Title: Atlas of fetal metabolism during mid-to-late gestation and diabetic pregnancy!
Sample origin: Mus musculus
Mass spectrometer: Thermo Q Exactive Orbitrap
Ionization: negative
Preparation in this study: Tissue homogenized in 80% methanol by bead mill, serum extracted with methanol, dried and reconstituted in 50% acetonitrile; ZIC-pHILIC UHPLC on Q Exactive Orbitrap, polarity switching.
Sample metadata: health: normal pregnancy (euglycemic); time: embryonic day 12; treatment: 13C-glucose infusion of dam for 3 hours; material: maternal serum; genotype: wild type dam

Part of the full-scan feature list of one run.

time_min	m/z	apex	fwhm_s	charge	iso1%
17.17	116.9725	5.3e5	36	-	-
17.17	236.8202	3.6e5	23	-	-
17.17	198.9364	2.0e5	23	-	-
17.17	116.9409	1.9e5	20	-	-
17.17	72.9519	1.7e5	22	-	-
17.17	159.0048	1.7e5	33	-	-
17.17	714.5925	1.3e5	17	-	-
17.17	362.8584	1.1e5	20	-	-
17.17	517.7171	8.4e4	17	-	-
17.17	524.7046	6.8e4	14	-	-
17.17	838.5934	6.8e4	17	-	-
17.22	116.9247	5.4e5	20	-	-
17.22	116.9918	4.9e5	20	-	-
17.22	116.9545	4.2e5	17	-	-
17.22	236.9581	1.9e5	23	-	-
17.22	232.9038	1.5e5	29	-	-
17.22	259.8777	1.1e5	13	-	-
17.22	121.9652	8.7e4	17	-	-
17.22	203.9111	6.7e4	20	-	-
17.28	72.9846	1.5e5	33	-	-
17.28	224.9206	7.6e4	17	-	-
17.28	85.0102	5.2e4	21	-	-
17.28	150.9578	5.1e4	28	-	-
17.34	94.9914	3.8e5	45	-	-
17.34	183.0284	9.7e4	97	-	-
17.34	185.0264	3.5e4	39	-	-
17.34	146.9849	3.1e4	17	-	-
17.39	194.9478	8.8e4	37	-	-
17.39	182.9711	8.5e4	346	-	-
17.39	182.9507	2.8e4	32	-	-
17.39	94.9688	2.0e4	46	-	-
17.45	182.9906	1.0e5	68	-	-
17.45	184.9876	3.7e4	36	-	-
17.45	184.8942	2.7e4	17	-	-
17.51	508.7306	1.9e4	14	-	-
17.51	156.9068	1.9e4	187	-	-
17.51	561.7125	1.7e4	14	-	-
17.51	720.6013	1.4e4	18	-	-
17.56	182.9544	8.0e4	90	-	-
17.56	182.8990	6.0e4	25	-	-
17.56	182.9960	3.3e4	25	-	-
17.56	184.9511	2.8e4	109	-	-
17.56	161.9431	1.6e4	25	-	-
17.56	121.0391	1.4e4	396	-	-
17.63	586.6994	2.9e4	29	-	-
17.63	566.7159	2.1e4	22	-	-
17.63	702.6294	2.1e4	18	-	-
17.63	686.6563	2.1e4	18	-	-
17.63	95.0031	1.6e4	32	-	-
17.69	380.8207	2.5e4	22	-	-
17.69	670.6810	1.6e4	14	-	-
17.69	506.7517	1.6e4	15	-	-
17.69	604.6711	1.4e4	18	-	-
17.75	404.8242	6.3e4	29	-	-
17.75	548.7435	3.1e4	29	-	-
17.75	504.7544	2.9e4	29	-	-
17.75	570.7248	2.4e4	26	-	-
17.75	324.8548	2.2e4	25	-	-
17.75	266.8917	1.6e4	29	-	-
17.75	370.8035	1.6e4	18	-	-
17.75	476.7669	1.5e4	22	-	-
17.75	526.7609	1.5e4	18	-	-
17.75	420.8128	1.3e4	33	-	-
17.81	304.8684	1.3e5	36	-	-
17.81	448.7879	9.6e4	33	-	-
17.81	182.9385	5.6e4	26	-	-
17.81	298.8755	4.3e4	36	-	-
17.81	488.7807	2.8e4	29	-	-
17.81	364.8468	2.7e4	32	-	-
17.81	450.7858	2.3e4	32	-	-
17.81	532.7695	2.0e4	33	-	-
17.81	554.7506	1.9e4	33	-	-
17.81	486.7840	1.8e4	18	-	-
17.81	306.8663	1.7e4	33	-	-
17.81	354.8296	1.6e4	22	-	-
17.81	406.8218	1.4e4	22	-	-
17.86	326.8502	2.4e5	44	1	4
17.86	366.8425	1.2e5	43	-	-
17.86	432.8141	7.3e4	40	-	-
17.86	282.9019	4.4e4	65	-	-
17.86	388.8502	2.7e4	36	-	-
17.86	458.8018	2.2e4	65	-	-
17.86	472.8066	1.9e4	36	-	-
17.86	368.8401	1.8e4	36	-	-
17.86	470.8085	1.7e4	80	-	-
17.86	296.8551	1.7e4	33	-	-
17.86	348.8706	1.7e4	155	-	-
17.86	496.7552	1.6e4	26	-	-
17.86	404.8388	1.5e4	40	-	-
17.86	192.9144	1.5e4	80	-	-
17.86	398.8351	1.3e4	76	-	-
17.86	482.7752	1.2e4	36	-	-
17.93	216.9298	6.7e4	69	-	-
17.93	256.8627	2.3e4	33	-	-
17.93	184.8918	2.2e4	46	-	-
17.93	408.8060	2.1e4	43	-	-
17.93	410.8319	1.9e4	54	-	-
17.93	480.7824	1.8e4	40	-	-
17.93	287.9914	1.7e4	112	-	-
17.93	332.8652	1.7e4	62	-	-
